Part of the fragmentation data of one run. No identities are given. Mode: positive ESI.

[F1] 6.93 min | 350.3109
107.0681 2
113.1307 3
133.0833 11
151.0945 100
152.0976 6
183.2110 4
333.2973 20
334.2993 5

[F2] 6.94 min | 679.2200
149.0544 3
149.0908 3
163.0713 3
177.1143 2
182.1101 3
187.0042 2
199.1357 3
245.1926 3
331.2105 3
337.1010 51
338.1038 18
339.1040 3
365.1333 100
366.1382 23
367.1396 5
377.7010 3
571.8343 3
601.3446 3
636.2778 3
643.0156 3
663.4586 3
677.4836 7

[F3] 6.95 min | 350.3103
107.0676 5
113.1299 3
133.0846 16
134.0902 3
141.1614 3
147.0779 2
151.0949 100
152.0157 3
152.0998 6
208.0886 3
213.1204 3
229.0366 3
253.1607 4
265.2206 2
271.2574 3
331.2649 3
333.2963 20
334.3075 4
336.2956 3
341.1952 3

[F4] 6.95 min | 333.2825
105.0327 42
106.0339 12
107.0394 6
127.1455 4
133.0832 16
141.1638 5
149.0578 100
150.0613 16
151.0949 31
152.0941 6
211.0733 6
211.1484 5
241.9594 5
261.1887 5
279.1432 5
317.2284 5

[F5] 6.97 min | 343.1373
104.9964 3
105.0325 32
105.0718 3
106.8955 3
141.0126 3
159.0094 3
162.0676 3
163.0731 100
164.0764 20
165.0807 4
221.1237 3
229.0095 3
236.1406 4
248.2406 3
273.1765 3
279.1632 3
285.1477 4
288.2737 3
309.2306 3
327.0705 3
340.2118 3
341.2689 3

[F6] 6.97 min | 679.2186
111.1153 3
129.0641 2
143.0004 2
158.0032 2
163.0714 2
212.1203 2
221.1562 2
264.2049 2
309.1887 3
337.1017 56
338.1059 13
338.1540 2
339.1115 3
365.1333 100
366.1346 35
367.1409 4
455.1872 3
455.3484 3
545.6736 2
547.8074 3
598.2918 2
677.3826 3

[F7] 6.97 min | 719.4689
113.1310 9
119.0764 8
133.0817 17
179.1017 10
265.1558 9
291.1617 10
337.1024 12
363.1871 14
365.1334 100
366.1336 20
374.3001 12
381.0991 9
381.2721 8
395.2730 9
428.2595 9
445.2946 9
494.2165 9
498.7705 9
667.9670 9
716.4257 12
717.3963 9
717.4666 14

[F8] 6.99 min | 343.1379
104.9170 3
105.0310 49
106.0346 8
107.0775 3
141.0906 3
155.0582 3
159.0258 3
163.0738 100
164.0765 15
177.1303 4
191.1816 3
213.0305 3
228.0238 4
280.2372 3
297.1871 3
302.1742 3
303.1809 2
304.1855 3
309.2481 4
341.2455 3

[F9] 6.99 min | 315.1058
105.0317 25
106.0359 6
123.1150 5
149.0582 100
150.0653 4
161.0921 4
177.0860 4
184.0201 4
225.1567 4
278.2140 4
281.1799 5
295.2503 4
313.1638 10

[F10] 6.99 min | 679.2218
149.0593 3
243.1531 3
254.1372 2
285.2798 2
308.2281 4
309.1887 3
329.3175 2
337.1020 53
338.1025 15
365.1332 100
366.1353 26
571.3292 3
666.9645 5
667.4651 5
668.4572 3
669.4446 4
669.9454 6
675.4786 2
675.9745 3
676.4777 4
676.9770 4
677.4249 5

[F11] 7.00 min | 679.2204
133.0845 3
163.0714 3
199.1246 3
221.1371 2
265.1624 3
337.1020 45
338.1051 14
339.1135 5
365.1340 100
366.1392 26
367.1413 6
667.4711 2
667.9851 2
669.4529 3
669.9337 3
670.4412 3
675.9774 8
676.4706 5
676.9769 3

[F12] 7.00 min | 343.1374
105.0313 36
106.0363 6
127.1111 3
163.0486 5
163.0730 100
164.0776 10
165.0867 3
240.2308 3
245.0807 3
263.1492 4
271.2608 3
297.0808 3
299.1749 3
323.1875 3
323.2912 3
327.0887 3

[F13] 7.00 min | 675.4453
99.0450 3
102.0677 3
105.0335 3
124.0777 3
142.1103 3
146.0934 3
149.0582 3
163.0739 5
166.0862 3
171.1201 3
189.1337 3
243.2260 3
337.1020 47
338.1046 9
343.2071 4
344.1531 5
349.1702 3
365.1331 100
366.1355 15
437.2052 3
528.3463 3
673.5158 4

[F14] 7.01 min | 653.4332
102.0653 3
124.0773 2
133.0831 7
164.0784 2
166.0889 2
175.1013 2
221.1378 2
241.2524 3
317.6961 3
335.9093 2
337.1030 100
338.1055 29
339.1073 6
340.1141 3
342.1803 3
365.1293 5
366.1367 4
507.2650 2
636.2681 2
644.9599 4
650.4766 3
651.4262 3

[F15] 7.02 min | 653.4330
105.0331 2
133.0825 5
155.1027 4
163.0688 3
200.1245 2
210.1093 2
252.1905 2
277.2133 2
289.1703 3
337.1023 100
338.1049 28
339.1038 4
365.1322 11
366.1432 3
467.3306 2
637.3566 2
639.5318 2
644.9493 5
645.4471 3
650.4766 2
651.4212 3
651.4830 3

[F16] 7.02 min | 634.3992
117.0930 6
133.0817 14
134.0887 11
146.0910 6
166.0918 6
177.1099 7
262.1134 12
289.1627 13
333.1897 9
335.1881 6
337.1017 20
338.1048 11
410.1284 6
459.3194 6
622.9328 22
623.4412 14
625.9114 9
631.2413 32
631.4453 100
631.9496 90
632.2433 17
632.4495 50

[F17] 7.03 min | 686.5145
97.0958 50
105.0270 46
137.1091 52
155.1832 63
167.0303 54
191.1046 46
207.1432 56
221.1354 52
227.1299 92
243.1485 63
245.1397 50
265.2141 52
287.2549 63
315.1108 48
330.1730 50
337.0982 50
359.1410 48
397.2219 48
415.2356 48
477.3794 58
669.5081 100
670.5101 65

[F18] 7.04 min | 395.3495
105.0685 25
111.1161 12
117.0683 13
123.1144 15
131.0828 16
133.0981 36
145.0995 42
147.1141 34
157.0986 15
159.1143 47
161.1294 12
173.1313 15
177.0874 12
177.1100 16
185.1298 16
187.1446 13
195.1207 100
221.2245 15
241.1912 16
255.2086 21
377.3242 78
378.3283 28

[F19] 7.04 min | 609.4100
102.0666 18
133.0828 78
163.0736 91
213.1668 18
221.1153 33
267.1570 20
268.1523 22
287.1435 21
333.1847 18
353.2126 22
365.1351 23
370.1340 21
377.2066 22
394.3500 22
395.3610 100
396.3688 28
411.3574 24
429.3737 26
600.9194 70
601.4266 41
602.9091 30
603.8954 21

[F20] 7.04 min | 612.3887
124.0764 5
133.0859 18
179.0139 4
232.9375 4
253.8413 5
275.2109 4
285.2672 6
375.1938 5
378.2124 5
378.2449 5
395.3619 37
396.3683 12
397.3744 5
447.3778 6
600.9237 13
601.4191 15
603.3995 9
603.9028 8
609.4359 100
609.8137 7
609.9376 60
610.4357 46

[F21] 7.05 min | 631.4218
133.0847 4
138.0933 2
177.1146 2
189.0147 3
261.1064 34
262.1090 4
263.1104 3
273.2552 2
287.0923 4
289.0959 2
337.0960 3
367.1349 2
393.2162 3
409.1246 27
410.1255 11
450.3925 2
507.2032 7
508.2002 7
608.8763 2
623.4254 2
628.4654 2
629.2345 100

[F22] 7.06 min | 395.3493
105.0669 21
107.0850 17
117.0678 24
119.0838 14
131.0813 22
133.0850 38
143.0855 20
145.0994 68
157.1031 15
159.1144 51
171.1146 19
173.1299 17
195.1213 100
196.1238 18
199.1485 24
201.1598 16
213.1603 21
241.1968 14
255.2116 19
275.2704 26
377.3243 96
378.3256 24

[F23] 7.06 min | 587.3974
102.0663 44
124.0809 22
133.0840 80
155.1017 24
166.0862 22
177.1089 47
178.1160 21
251.1844 22
352.7495 27
377.2051 28
401.2523 22
471.3364 27
509.2552 24
524.2642 22
578.9079 100
579.3616 29
579.4139 49
579.9099 24
580.4108 23
581.3779 46
585.4862 28
585.8159 24

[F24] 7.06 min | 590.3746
124.0777 6
133.0835 25
163.0740 7
177.1090 10
188.1015 6
199.1217 7
251.1277 6
329.3011 9
330.2310 6
333.1864 12
337.1028 18
411.3545 8
419.2260 7
479.2249 6
481.1637 7
578.9087 35
579.4144 9
579.9163 21
581.3864 23
587.4219 100
587.9244 90
588.4277 69

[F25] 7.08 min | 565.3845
113.0623 6
117.0904 13
133.0836 22
177.1105 12
221.1383 12
243.2075 6
254.1399 7
285.2736 11
298.1613 6
333.1920 9
337.1020 8
377.2077 12
458.7926 7
556.8952 100
557.3970 40
557.8981 21
559.3733 35
559.8805 21
560.3634 12
562.3702 7
563.3505 14
563.4225 7

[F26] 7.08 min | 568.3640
117.0913 10
124.0831 7
133.0838 34
139.1491 6
144.0761 6
166.0862 10
177.1113 7
221.1374 7
283.1805 5
333.1883 9
371.7820 8
414.7655 13
548.8831 9
556.8947 38
557.3978 32
557.9048 9
559.3755 25
559.8742 10
560.3856 7
565.4075 100
565.9082 96
566.4100 37

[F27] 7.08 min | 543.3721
102.0664 8
111.0671 8
117.0910 8
124.0765 7
131.0708 8
133.0830 18
144.0723 7
177.1127 16
241.2488 8
243.1052 7
295.7049 9
296.1872 9
331.3230 8
377.2073 10
507.4954 11
510.4943 11
534.8814 100
535.3818 45
535.8852 16
537.3652 26
537.8577 12
538.3555 8

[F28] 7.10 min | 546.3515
124.0835 6
133.0836 20
134.0890 8
177.1108 8
221.1406 8
285.2752 7
337.1019 9
375.1978 6
377.2120 9
415.2636 7
419.2191 7
421.2407 7
512.8868 7
534.8838 43
535.3858 32
535.8831 24
537.3555 24
537.8616 16
538.3628 15
543.3932 72
543.8965 100
544.3970 48

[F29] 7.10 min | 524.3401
102.0673 8
133.0840 22
134.0894 8
177.1087 9
221.1367 14
286.2719 8
333.1823 8
361.7304 7
414.7628 8
505.3469 8
512.8687 82
513.3696 51
513.8748 30
514.3741 7
515.3486 53
515.8489 22
516.3535 11
521.2144 16
521.3835 100
521.8826 66
522.2128 9
522.3849 53

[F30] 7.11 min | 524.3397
102.0624 9
133.0833 10
221.1320 7
254.1407 8
285.2744 15
329.3040 9
333.1871 9
406.2433 10
406.7453 10
417.2380 8
421.2427 7
512.8696 71
513.3717 62
513.8726 27
515.3484 49
515.8498 42
516.3428 8
521.2104 13
521.3809 99
521.8843 100
522.2142 11
522.3839 47

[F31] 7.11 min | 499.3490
102.0673 6
133.0842 14
134.0825 4
177.0914 5
177.1075 6
235.1243 4
243.1474 4
271.2280 5
285.2763 8
289.1637 4
329.3074 5
392.7444 6
482.8484 6
490.8549 100
491.3579 46
491.8614 14
492.3635 9
493.3340 28
493.7834 4
493.8392 15
494.3461 5
496.4169 6

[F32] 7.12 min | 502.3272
133.0845 15
177.1110 8
221.1337 6
265.1636 5
285.2774 6
333.1840 5
377.2125 7
384.2302 8
384.7263 6
392.7462 10
395.2286 7
406.7469 6
490.8567 100
491.3562 51
491.8594 19
492.3683 11
493.3342 80
493.8350 27
494.3371 17
499.3696 64
499.8714 77
500.3724 20

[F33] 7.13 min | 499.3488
102.0634 4
111.1152 4
133.0839 10
144.0726 6
177.0885 5
177.1114 8
210.1132 5
221.1378 5
265.1622 3
285.2725 4
317.7021 3
365.1225 4
377.2090 4
392.7498 8
395.2166 4
490.8561 100
491.3585 37
491.8599 15
492.3589 6
493.3342 26
493.8353 19
494.3366 5

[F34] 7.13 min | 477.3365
102.0640 8
133.0836 21
197.2213 8
210.1154 8
232.1219 10
254.1432 9
295.6843 8
333.1841 8
349.7696 8
362.2232 16
370.7324 10
371.2316 10
373.2097 10
373.7159 7
415.2570 7
468.8434 100
469.3427 82
469.8422 32
470.3397 8
471.3210 87
471.8238 45
472.3257 19

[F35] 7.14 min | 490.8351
117.0899 43
124.0808 42
131.0723 47
133.0833 98
139.1091 45
144.0770 47
175.1091 42
177.1073 100
188.1015 47
210.1068 43
241.2466 43
269.2454 43
305.7547 65
384.2292 73
392.7415 63
393.8039 47
395.2269 65
415.8187 43
475.3806 55
482.3396 43
482.8420 60
487.8178 73

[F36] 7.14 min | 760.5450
109.0211 21
133.0852 32
157.1222 19
177.1143 27
184.1280 22
188.0960 25
188.1151 18
227.1209 22
243.1485 20
277.2146 32
327.2029 18
418.1816 18
419.1945 18
429.2845 19
435.2326 18
539.4218 18
547.3279 100
548.3279 34
586.7111 18
737.0298 18
743.5677 39
744.5492 28

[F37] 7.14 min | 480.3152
102.0652 12
133.0845 22
166.0865 9
177.1083 12
221.1365 10
254.1425 9
285.2769 13
362.7219 10
371.2291 10
373.2090 11
427.2966 8
460.3269 8
460.8301 10
468.8425 90
469.3428 49
469.8455 31
471.3195 100
471.8228 49
472.3248 12
477.3566 37
477.8567 43
478.3589 17

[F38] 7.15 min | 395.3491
105.0680 61
109.0989 23
117.0684 32
119.0836 30
129.0677 29
130.0761 25
131.0829 34
133.0985 63
142.0780 24
145.0988 100
147.1171 33
157.0997 42
159.1143 72
173.1280 40
177.1593 28
189.1597 25
227.1778 31
241.1932 32
255.2067 45
275.2716 24
289.2868 40
297.2566 29

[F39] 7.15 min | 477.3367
102.0652 5
133.0841 8
177.1119 6
188.1036 5
210.1113 5
221.1330 5
232.1242 5
320.1779 5
349.7676 7
362.2175 4
362.7253 5
370.7317 13
373.2111 10
446.8300 6
457.2920 5
460.8289 5
468.8426 100
469.3450 41
469.8466 17
471.3193 50
471.8201 14
472.3256 8

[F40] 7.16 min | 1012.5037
105.0319 27
111.0420 38
129.0533 16
177.0889 97
178.0906 17
183.0986 27
201.1094 100
255.1565 16
273.1675 48
377.1933 38
378.1949 13
401.2133 32
495.2509 24
545.2333 17
599.2823 18
601.3217 18
641.3085 23
695.3573 23
745.3364 24
799.3879 19
895.4633 15
996.5258 15

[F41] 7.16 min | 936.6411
89.0551 56
95.0477 54
131.0639 54
134.0902 54
154.0768 61
160.1094 63
221.1355 68
223.1326 59
265.1623 56
289.1230 59
352.7494 54
389.7663 54
397.2320 73
409.2689 63
521.2321 56
629.4059 63
651.3816 56
733.5850 56
760.3343 59
919.6618 100
920.6533 68
932.4427 63

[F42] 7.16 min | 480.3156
133.0833 24
134.0879 13
177.1111 32
178.1095 12
210.1136 13
221.1350 12
333.1857 12
362.2177 14
373.2182 30
375.2130 12
419.2353 16
460.3256 18
468.8449 41
469.3429 44
469.8451 26
470.3452 12
471.3203 100
471.8233 71
472.3268 18
477.3533 50
477.8556 50
478.3588 21

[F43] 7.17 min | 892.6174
113.0622 16
119.0850 12
133.0843 38
144.0746 12
175.0948 11
177.1107 19
190.1192 12
197.1404 12
221.1377 20
265.1617 14
291.1761 12
309.1903 14
329.3012 13
551.3542 13
565.3892 14
679.4160 12
710.8458 11
772.0671 11
875.6263 100
876.3834 12
876.6325 18
890.5599 12

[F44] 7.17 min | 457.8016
133.0831 11
243.1515 8
254.1417 9
285.2762 11
333.1848 8
340.2089 11
340.7069 8
351.1997 17
351.6941 8
352.1994 14
362.2172 8
437.2350 8
438.8237 10
446.8275 51
447.3316 43
447.8303 20
448.3344 8
449.3083 100
449.8089 47
450.3134 13
455.3453 20
455.8454 28

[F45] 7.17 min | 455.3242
133.0843 19
141.1136 6
188.0960 8
221.1403 11
240.1176 5
254.1421 8
298.1646 7
340.7118 7
348.7210 12
349.2164 7
351.2005 19
409.3474 6
438.3115 11
439.3568 6
446.8303 100
447.3313 44
447.8329 19
449.3068 59
449.8078 26
449.9214 5
450.3218 5
452.3933 7

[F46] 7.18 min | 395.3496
95.0860 52
117.0642 56
129.0731 44
131.0838 49
133.1001 69
143.0813 32
145.0976 100
147.1123 34
159.1139 51
175.1170 32
177.0925 48
195.1206 61
201.1647 32
220.2095 47
251.0501 47
255.2093 49
275.2651 42
327.2999 34
348.2011 35
377.3232 44
378.3277 36
393.2341 32

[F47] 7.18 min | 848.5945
109.0958 10
113.0613 9
117.0941 9
133.0846 26
134.0846 7
177.1113 28
221.1368 14
232.1280 8
241.1931 10
265.1613 11
285.2762 18
398.2589 8
418.0840 8
523.4130 11
527.3503 8
636.3782 11
637.8586 10
709.3464 8
831.6049 100
832.6122 42
833.6133 27
845.5238 11

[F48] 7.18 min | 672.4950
105.0308 11
133.0835 18
137.1277 10
139.0763 10
163.0730 12
177.1086 29
183.0800 11
196.1339 10
214.1025 11
251.1780 10
269.1756 10
279.1854 10
293.2211 10
323.6951 10
365.1308 22
415.2601 12
459.2767 100
460.2833 26
461.2829 16
468.3712 10
655.5006 11
656.4990 11

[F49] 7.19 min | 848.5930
117.0909 10
133.0862 36
177.1097 38
221.1376 16
241.2480 10
265.1582 16
285.2778 24
329.2993 18
353.2137 15
397.2441 9
417.3544 9
441.2643 9
589.4890 10
593.4626 15
729.3586 11
787.5823 9
788.5802 9
831.6052 100
832.6039 68
833.6093 16
834.6180 12
845.5348 17

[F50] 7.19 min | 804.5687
111.1132 15
117.0911 10
123.1194 10
133.0832 30
177.0218 11
177.1129 24
265.1628 15
285.2799 11
286.2810 16
309.1893 19
337.0982 14
353.2201 11
399.1959 11
460.2872 11
541.9552 12
613.4130 12
743.5569 15
787.5780 100
788.5849 46
789.5879 28
801.4957 17
802.6237 13

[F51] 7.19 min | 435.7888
133.0824 8
177.1073 7
183.0774 7
197.2226 8
277.1008 6
285.2758 10
305.8729 6
318.1910 6
326.7086 10
329.1848 22
329.6891 8
377.2102 8
424.8170 49
425.3175 24
425.3604 6
425.8199 22
426.3170 7
427.2928 100
427.7969 37
428.3028 17
433.3289 21
433.8351 8

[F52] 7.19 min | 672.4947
105.0433 19
105.0637 17
155.1795 23
163.0731 15
175.0925 15
177.1077 32
219.1178 28
223.0584 15
294.9224 17
343.1569 33
344.1480 25
354.9073 16
367.1311 15
459.2752 100
460.2791 42
461.2841 17
477.6896 15
526.9396 15
610.9484 16
633.4376 15
645.6098 17
655.4991 21

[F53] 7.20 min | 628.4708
107.0826 9
109.0979 4
131.0662 5
133.0832 13
177.1097 23
197.2269 4
221.1379 9
222.1389 5
265.1554 5
282.2589 5
310.1893 5
327.1936 5
371.2221 11
411.3588 6
415.2521 100
416.2565 23
417.2536 6
440.3369 5
447.8869 5
460.2701 5
565.9686 6
612.4950 5

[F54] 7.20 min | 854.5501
101.0595 32
105.0299 33
112.0456 31
161.1122 32
177.0891 43
214.7635 31
285.2743 29
302.2190 32
315.1872 29
365.1149 29
377.1902 47
428.2183 31
482.2631 33
527.0146 45
533.9087 33
744.5624 31
833.6108 45
850.6361 100
851.0837 41
851.5486 32
851.6342 61
852.6583 33

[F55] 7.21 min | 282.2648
95.0848 25
97.0618 20
97.0992 23
109.1009 55
111.1163 27
114.0887 25
121.1002 27
123.1174 30
125.1297 40
128.1056 36
135.1166 41
149.1298 26
156.1367 32
163.1514 22
165.1637 21
177.1594 20
212.1970 25
223.2049 25
247.2399 100
248.2426 55
265.2504 94
266.2573 25

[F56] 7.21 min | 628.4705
133.0842 6
199.1190 7
199.1415 6
213.1554 6
233.1896 6
247.2143 6
254.1868 7
281.0800 6
327.1975 7
393.3521 8
411.3596 14
412.3733 8
415.2509 100
416.2566 12
417.2620 12
418.2510 7
443.3084 6
481.8443 6
491.3964 6
564.0927 6
611.4667 13
612.4760 7

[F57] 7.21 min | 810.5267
125.0862 18
149.0958 17
187.1131 18
234.9660 17
262.1730 18
289.1367 18
291.1991 16
353.1530 19
365.1327 16
365.1764 19
430.0926 17
455.3189 17
479.3382 18
514.2882 17
592.4852 19
599.8591 19
748.9963 17
776.0614 22
789.5808 22
806.6074 100
807.6108 57
808.6130 21

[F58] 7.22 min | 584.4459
133.0845 6
159.0822 6
177.1113 20
215.8722 5
221.1317 13
247.2393 5
261.0957 5
265.1639 7
283.1744 7
289.0522 5
300.2918 5
312.6735 6
347.0855 5
354.6566 5
371.2267 100
372.2284 28
373.2277 9
382.9979 5
567.4483 17
568.4556 8
581.3615 30
582.3674 24

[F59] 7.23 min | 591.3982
107.0468 3
147.1156 2
159.1139 3
393.3542 2
411.3594 100
412.3639 34
413.3654 7
429.3685 9
430.3755 3
589.4219 9

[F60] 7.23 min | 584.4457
90.0656 5
133.0866 8
177.1085 12
193.1164 4
202.1630 5
221.1368 4
223.1417 4
243.1269 4
265.1722 5
283.1753 5
303.2258 6
312.1464 5
353.2203 4
371.2249 100
372.2285 24
373.2301 8
379.9962 5
409.2128 5
567.4418 10
568.4445 6
581.3577 26
582.3757 13

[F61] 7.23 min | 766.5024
117.0953 29
134.0880 31
143.0813 32
149.0594 28
155.0954 30
203.1823 28
217.1916 29
302.9939 29
305.1434 27
307.2658 40
337.0979 34
343.1741 30
367.2571 28
419.2252 27
449.2997 90
450.3081 34
480.0088 29
567.3130 30
762.5785 100
763.5885 91
763.7321 29
764.5927 41

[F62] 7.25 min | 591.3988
105.0679 2
107.0485 3
133.1010 2
201.1205 2
411.3588 100
412.3618 26
413.3625 4
429.3697 11
430.3687 5
589.4330 6

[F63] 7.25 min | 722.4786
108.0828 20
131.0708 19
133.0838 17
168.1062 17
233.0408 15
243.1237 15
250.2243 16
365.1301 17
381.1024 33
382.1152 16
389.4604 17
407.2002 19
441.3681 16
642.4818 15
684.4696 17
701.4631 15
718.5560 100
719.3081 20
719.5603 81
720.9711 18

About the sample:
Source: Homo sapiens
Acquired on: maXis
Study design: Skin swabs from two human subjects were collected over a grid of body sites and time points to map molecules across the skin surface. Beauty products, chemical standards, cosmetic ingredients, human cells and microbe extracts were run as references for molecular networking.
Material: skin swab
Study: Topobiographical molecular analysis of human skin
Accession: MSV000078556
